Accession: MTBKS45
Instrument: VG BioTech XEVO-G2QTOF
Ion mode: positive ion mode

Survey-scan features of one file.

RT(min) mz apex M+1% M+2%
7.65 184.982 4.1e2 - -
7.65 171.994 5.3e2 - -
7.65 139.989 3.2e2 - -
7.65 159.961 3.2e2 - -
7.66 113.962 3.2e2 - -
7.66 141.958 5.7e2 - -
7.66 184.986 5.4e2 - -
7.67 137.991 2.6e2 - -
7.67 137.986 4.2e2 - -
7.67 113.016 3.9e2 - -
7.68 112.519 4.0e2 - -
7.68 111.525 3.2e2 - -
7.68 156.965 2.9e2 - -
7.68 199.988 5.5e2 - -
7.68 169.976 3.2e2 - -
7.69 158.003 4.5e2 - -
7.69 111.526 2.9e2 - -
7.70 112.521 3.3e2 - -
7.71 159.964 3.6e2 - -
7.72 111.522 4.6e2 - -
7.72 169.978 3.5e2 - -
7.72 158.003 2.9e2 - -
7.72 184.985 5.4e2 - -
7.72 199.988 4.4e2 - -
7.72 184.982 3.2e2 - -
7.73 141.982 2.8e2 - -
7.73 171.998 2.9e2 - -
7.73 154.992 3.5e2 - -
7.74 128.948 3.0e2 - -
7.74 113.017 2.8e2 - -
7.74 154.990 4.1e2 - -
7.75 128.950 3.7e2 - -
7.75 171.148 3.4e2 - -
7.76 111.525 3.3e2 - -
7.76 199.987 3.9e2 - -
7.76 113.964 3.0e2 - -
7.77 141.958 5.9e2 - -
7.77 111.518 2.6e2 - -
7.78 229.102 2.7e2 - -
7.78 171.151 2.7e2 - -
7.78 110.521 3.5e2 - -
7.79 112.519 3.3e2 - -
7.80 158.003 4.0e2 - -
7.80 113.017 3.6e2 - -
7.80 130.010 2.8e2 - -
7.80 111.522 5.2e2 - -
7.81 199.989 4.0e2 18 -
7.81 128.952 3.6e2 - -
7.83 186.984 2.8e2 - -
7.84 140.994 2.9e2 - -
7.85 182.983 4.7e2 16 -
7.85 199.986 4.4e2 - -
7.86 199.990 3.1e2 - -
7.86 159.966 4.0e2 12 -
7.86 113.964 3.8e2 - -
7.87 140.997 2.6e2 - -
7.88 139.987 3.6e2 - -
7.88 171.151 2.8e2 - -
7.88 110.521 3.6e2 - -
7.89 171.995 3.8e2 - -
7.89 186.976 2.7e2 - -
7.89 130.008 3.1e2 - -
7.90 169.976 3.0e2 - -
7.91 128.950 4.9e2 - -
7.91 137.987 3.2e2 - -
7.92 199.987 3.6e2 - -
7.93 111.522 3.7e2 - -
7.93 113.016 4.9e2 - -
7.94 182.986 6.0e2 - -
7.94 154.990 3.7e2 - -
7.94 184.984 4.5e2 - -
7.95 186.982 2.7e2 - -
7.95 112.520 2.7e2 - -
7.96 154.992 3.9e2 - -
7.97 111.520 5.5e2 - -
7.98 171.149 2.8e2 - -
7.98 169.977 4.0e2 - -
7.99 110.519 4.4e2 - -
7.99 199.990 3.4e2 - -
7.99 130.008 2.7e2 - -
7.99 171.993 3.4e2 - -
7.99 159.965 3.1e2 - -
8.00 139.985 2.8e2 - -
8.00 139.988 4.4e2 - -
8.01 186.981 3.4e2 - -
8.01 158.004 3.0e2 - -
8.01 113.016 3.2e2 - -
8.01 156.966 2.9e2 - -
8.02 113.964 3.3e2 - -
8.02 169.978 2.8e2 - -
8.02 110.521 3.5e2 - -
8.03 158.000 2.8e2 - -
8.03 169.975 3.4e2 - -
8.04 113.963 4.4e2 - -
8.05 128.951 3.6e2 - -
8.07 113.016 4.2e2 - -
8.07 199.989 4.1e2 - -
8.08 137.986 4.4e2 - -
8.08 169.976 2.7e2 - -
8.08 113.964 3.2e2 - -
8.09 158.003 2.9e2 - -
8.09 156.969 3.2e2 - -
8.10 182.985 6.3e2 - -
8.10 182.963 2.9e2 - -
8.10 159.962 2.8e2 - -
8.11 111.519 3.8e2 - -
8.11 110.522 3.4e2 - -
8.11 199.988 4.2e2 - -
8.11 154.991 4.9e2 16 23
8.12 154.988 3.6e2 - -
8.12 171.993 4.0e2 - -
8.12 199.992 3.4e2 - -
8.13 199.983 2.9e2 - -
8.14 186.981 3.2e2 - -
8.14 128.951 3.7e2 - -
8.14 112.519 3.5e2 - -
8.15 199.987 3.0e2 - -
8.15 109.021 2.7e2 - -
8.16 141.958 5.4e2 - -
8.16 113.964 3.7e2 - -
8.16 154.990 4.8e2 - -
8.17 154.996 3.4e2 - -
8.17 199.986 3.8e2 - -
8.20 110.521 4.4e2 - -
8.20 171.150 2.9e2 - -
8.20 159.966 2.8e2 - -
8.20 111.524 2.7e2 - -
8.21 140.995 3.3e2 - -
8.21 154.991 3.7e2 - -
8.21 171.992 2.9e2 - -
8.22 141.957 3.8e2 - -
8.22 113.019 3.5e2 - -
8.22 112.520 3.2e2 - -
8.23 169.978 3.7e2 - -
8.23 139.988 3.3e2 - -
8.23 113.964 3.2e2 - -
8.23 154.993 3.1e2 - -
8.23 110.522 3.0e2 - -
8.23 137.989 2.7e2 - -
8.24 128.951 4.2e2 - -
8.24 186.982 3.2e2 - -
8.24 113.016 2.8e2 - -
8.25 182.961 2.7e2 - -
8.25 154.988 3.4e2 - -
8.26 186.981 2.8e2 - -
8.27 112.520 3.5e2 - -
8.28 158.002 3.3e2 - -
8.28 156.967 3.4e2 - -
8.30 154.991 4.0e2 - -
8.30 141.959 5.2e2 - -
8.30 182.982 2.7e2 - -
8.30 112.517 3.6e2 - -
8.30 109.522 2.9e2 - -
8.31 154.988 2.8e2 - -
8.32 199.989 4.9e2 - -
8.32 141.962 3.0e2 - -
8.33 113.017 3.2e2 - -
8.35 139.988 3.8e2 - -
8.35 128.950 4.1e2 - -
8.36 158.002 3.0e2 - -
8.37 186.982 4.3e2 - -
8.37 223.990 2.7e2 - -
8.37 169.975 4.3e2 - -
8.37 171.149 3.1e2 - -
8.37 186.978 2.9e2 - -
8.38 113.964 3.2e2 - -
8.39 171.991 3.1e2 - -
8.39 154.991 3.7e2 - -
8.39 137.987 3.3e2 - -
8.40 130.048 2.7e2 - -
8.41 139.988 4.2e2 - -
8.41 169.978 3.3e2 - -
8.42 113.017 4.8e2 - -
8.42 154.989 3.8e2 - -
8.42 140.995 2.7e2 - -
8.43 129.126 3.5e2 - -
8.43 110.522 4.6e2 - -
8.43 110.520 3.6e2 - -
8.43 112.516 2.9e2 - -
8.44 139.985 5.1e2 - -
8.44 129.129 3.9e2 - -
8.45 112.520 3.5e2 - -
8.45 158.002 3.2e2 - -
8.45 199.990 3.3e2 - -
8.46 158.004 3.2e2 - -
8.46 186.988 2.8e2 - -
8.47 113.964 2.9e2 - -
8.47 159.966 3.4e2 - -
8.47 199.989 2.8e2 - -
8.48 154.990 5.0e2 - -
8.48 223.190 2.6e2 - -
8.50 171.993 3.3e2 - -
8.51 141.959 5.5e2 - -
8.51 199.988 3.7e2 - -
8.51 110.521 2.7e2 - -
8.52 128.949 3.8e2 - -
8.52 182.990 3.5e2 - -
8.54 158.005 4.2e2 - -
8.54 100.510 3.3e2 - -
8.54 111.520 5.3e2 - -
8.54 139.988 4.8e2 - -
8.55 141.961 3.4e2 - -
8.55 111.522 5.6e2 - -
8.55 137.988 3.6e2 - -
8.55 186.981 2.8e2 - -
8.57 111.519 5.0e2 - -
8.59 171.149 3.0e2 - -
8.59 109.522 2.7e2 - -
8.59 223.988 2.7e2 - -
8.59 137.985 3.4e2 - -
8.60 109.023 2.9e2 - -
8.60 112.518 3.7e2 - -
8.60 199.988 3.5e2 - -
8.60 195.993 2.8e2 - -
8.61 141.957 5.5e2 - -
8.62 199.988 3.9e2 - -
8.62 241.888 2.7e2 - -
8.64 158.004 4.4e2 - -
8.64 128.949 2.9e2 - -
8.64 110.519 3.3e2 - -
8.64 182.986 6.2e2 - -
8.65 113.014 3.4e2 - -
8.65 137.987 3.3e2 - -
8.66 130.969 4.5e2 - -
8.67 199.989 3.3e2 - -
8.67 158.007 3.0e2 - -
8.67 184.989 5.3e2 - -
8.68 130.968 3.5e2 - -
8.68 111.520 4.9e2 - -
8.68 128.953 3.1e2 - -
8.69 186.981 2.9e2 - -
8.70 113.964 4.4e2 - -
8.70 199.171 3.1e2 - -
8.70 137.987 3.0e2 - -
8.70 110.522 4.0e2 - -
8.70 158.003 3.9e2 - -
8.71 112.519 3.1e2 - -
8.71 223.990 2.8e2 - -
8.71 111.117 4.1e2 - -
8.71 113.016 4.4e2 14 -
8.71 110.522 4.6e2 - -
8.72 128.953 2.6e2 - -
8.72 241.884 2.8e2 - -
8.73 130.966 5.6e2 - -
8.73 199.989 3.4e2 - -
8.74 113.964 3.7e2 - -
8.74 154.989 2.9e2 - -
8.75 154.992 3.4e2 - -
8.75 158.002 3.5e2 - -
8.76 186.985 4.4e2 - -
8.76 139.988 5.3e2 - -
8.77 131.534 3.0e2 - -
8.77 110.524 2.8e2 - -
8.77 169.978 2.8e2 - -
8.79 158.006 3.0e2 - -
8.80 141.960 5.4e2 - -
8.80 199.988 3.3e2 - -
8.80 171.152 3.1e2 - -
8.80 154.994 2.8e2 - -
8.81 186.982 3.4e2 - -
8.81 137.989 3.0e2 - -
8.82 112.520 4.3e2 - -
8.83 128.951 3.5e2 - -
8.83 141.956 3.3e2 - -
8.84 110.522 4.9e2 - -
8.84 113.964 3.2e2 - -
8.84 159.965 2.9e2 - -
8.85 186.980 3.1e2 - -
8.85 131.534 2.8e2 - -
8.85 113.964 3.0e2 - -
8.86 181.122 3.2e2 - -
8.87 186.987 3.1e2 - -
8.87 199.989 2.9e2 - -
8.87 130.967 4.9e2 - -
8.87 156.966 3.2e2 - -
8.87 241.885 3.0e2 - -
8.88 110.520 2.9e2 - -
8.88 223.991 2.7e2 - -
8.88 213.149 3.0e2 - -
8.88 113.017 4.2e2 - -
8.89 154.991 3.7e2 - -
8.89 181.125 3.2e2 - -
8.89 213.154 2.9e2 - -
8.90 186.981 3.5e2 - -
8.90 159.967 3.0e2 - -
8.91 130.964 3.4e2 - -
8.91 130.967 4.5e2 - -
8.91 112.518 4.2e2 - -
8.91 140.997 3.0e2 - -
8.91 182.987 5.6e2 - -
8.91 158.003 3.7e2 - -
8.92 223.991 3.0e2 - -
8.92 137.989 2.7e2 - -
8.92 186.982 3.3e2 - -
8.93 199.989 3.3e2 - -
8.94 140.994 3.2e2 - -
8.95 141.959 5.6e2 8 -
8.95 110.522 4.7e2 - -
8.96 241.886 3.1e2 - -
8.96 141.961 4.6e2 - -
8.96 131.536 2.7e2 - -
8.96 375.221 2.8e2 - -
8.97 182.962 3.1e2 - -
8.97 141.984 2.8e2 - -
8.97 375.210 3.2e2 - -
8.99 113.018 4.3e2 - -
9.00 368.303 4.8e2 - -
9.00 139.988 5.4e2 - -
9.00 186.982 3.7e2 - -
9.01 182.986 6.0e2 - -
9.01 375.213 3.4e2 - -
9.01 282.912 3.1e2 - -
9.01 113.019 4.5e2 - -
9.02 112.518 3.0e2 - -
9.02 159.968 2.8e2 - -
9.03 113.016 4.0e2 - -
9.03 368.296 3.6e2 - -
9.04 130.968 3.4e2 - -
9.04 110.520 3.5e2 - -
9.04 368.300 2.9e2 - -
9.04 354.289 3.9e2 - -
9.05 137.988 2.7e2 - -
9.05 143.961 2.9e2 - -
9.06 131.532 3.1e2 - -
9.06 112.521 2.8e2 - -
9.07 171.152 4.2e2 - -
9.07 130.964 2.9e2 - -
9.07 140.995 2.9e2 - -
9.07 139.989 4.4e2 - -
9.07 112.518 4.0e2 - -
9.07 141.983 2.7e2 - -
9.09 154.989 3.3e2 - -
9.10 113.017 4.6e2 - -
9.11 186.982 4.5e2 - -
9.11 141.959 5.3e2 - -
9.11 140.997 2.9e2 - -
9.12 130.966 3.8e2 - -
9.12 113.964 2.7e2 - -
9.13 171.150 3.0e2 - -
9.13 130.965 3.1e2 - -
9.14 171.993 3.3e2 - -
9.14 139.987 4.9e2 - -
9.14 154.990 3.6e2 - -
9.15 186.981 4.5e2 - -
9.15 140.997 2.9e2 - -
9.15 110.521 2.8e2 - -
9.15 112.521 3.6e2 - -
9.16 182.986 6.4e2 - -
9.17 186.985 3.4e2 - -
9.18 154.990 3.5e2 - -
9.19 112.519 4.6e2 - -
9.22 182.960 2.6e2 - -
9.22 182.964 2.7e2 - -
9.23 113.018 5.5e2 - -
9.23 354.286 2.7e2 - -
9.24 158.004 3.0e2 - -
9.25 110.521 3.5e2 - -
9.25 186.978 3.7e2 - -
9.26 186.984 3.6e2 - -
9.26 186.956 6.5e2 - -
9.26 171.149 2.7e2 - -
9.27 130.967 4.1e2 - -
9.27 112.519 4.5e2 - -
9.27 110.522 4.6e2 - -
9.28 110.520 4.9e2 - -
9.28 223.990 2.9e2 - -
9.28 130.964 3.4e2 - -
9.28 113.016 3.2e2 - -
9.29 131.533 2.7e2 - -
9.29 169.977 2.7e2 - -
9.30 186.982 3.6e2 - -
9.30 140.997 2.9e2 - -
9.31 159.967 2.8e2 - -
9.32 171.149 4.3e2 - -
9.33 130.969 2.8e2 - -
9.33 140.994 3.6e2 - -
9.33 112.519 3.7e2 - -
9.33 195.994 2.7e2 - -
9.33 186.984 3.9e2 - -
9.33 131.534 2.8e2 - -
9.34 154.993 3.7e2 - -
9.34 100.511 2.8e2 - -
9.34 171.150 3.2e2 - -
9.34 139.985 2.7e2 - -
9.35 141.984 2.7e2 - -
9.36 186.980 3.7e2 - -
9.37 186.985 4.5e2 - -
9.37 186.954 6.4e2 - -
9.39 112.523 3.4e2 - -
9.39 186.982 4.2e2 - -
9.40 201.203 2.7e2 - -
9.40 169.978 2.7e2 - -
9.41 141.957 3.9e2 - -
9.41 171.147 3.0e2 - -
9.42 130.964 3.0e2 - -
9.43 140.994 2.8e2 - -
9.43 112.520 3.9e2 - -
9.43 201.207 3.8e2 - -
9.43 113.017 4.4e2 - -
9.43 171.150 2.7e2 - -
